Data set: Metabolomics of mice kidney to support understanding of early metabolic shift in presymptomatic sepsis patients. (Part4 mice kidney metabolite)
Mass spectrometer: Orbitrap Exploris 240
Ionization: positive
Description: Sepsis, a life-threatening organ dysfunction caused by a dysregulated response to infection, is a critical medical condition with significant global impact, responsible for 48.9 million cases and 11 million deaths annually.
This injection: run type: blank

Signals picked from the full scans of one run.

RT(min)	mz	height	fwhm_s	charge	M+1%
0.05	152.071	4.1e4	61	-	-
0.05	121.008	2.5e4	5	-	-
0.06	112.050	3.7e4	62	-	-
0.06	130.050	2.9e4	79	-	-
0.08	253.216	2.6e4	79	-	-
0.09	73.028	2.9e4	79	-	-
0.09	256.263	2.4e4	8	-	-
0.09	162.112	2.2e4	47	-	-
0.12	234.134	4.2e4	33	-	-
0.12	245.186	4.1e4	19	-	-
0.12	95.085	3.2e4	79	-	-
0.12	166.086	2.9e4	57	-	-
0.12	401.866	2.8e4	20	-	-
0.12	372.257	2.5e4	8	-	-
0.13	499.828	3.0e4	12	-	-
0.13	476.817	2.6e4	18	-	-
0.13	269.211	2.6e4	62	-	-
0.14	446.852	3.4e4	26	-	-
0.14	134.081	2.7e4	59	-	-
0.14	376.820	2.7e4	10	-	-
0.14	314.850	2.2e4	51	-	-
0.15	415.845	4.9e4	26	-	-
0.15	481.818	4.2e4	53	-	-
0.15	101.107	2.3e4	59	-	-
0.16	136.989	5.2e4	14	-	-
0.16	172.033	2.5e4	20	-	-
0.16	297.242	2.4e4	61	-	-
0.17	130.963	1.2e5	11	-	-
0.17	403.860	8.1e4	15	-	-
0.17	100.932	4.2e4	15	-	-
0.17	192.972	3.1e4	54	-	-
0.17	111.982	2.7e4	12	-	-
0.19	118.979	1.1e5	10	-	-
0.19	97.966	8.1e4	35	-	-
0.19	485.811	7.1e4	51	-	-
0.19	246.862	6.3e4	16	-	-
0.19	148.973	5.4e4	9	-	-
0.19	144.983	4.9e4	10	-	-
0.19	122.974	4.3e4	22	-	-
0.19	464.723	4.2e4	50	-	-
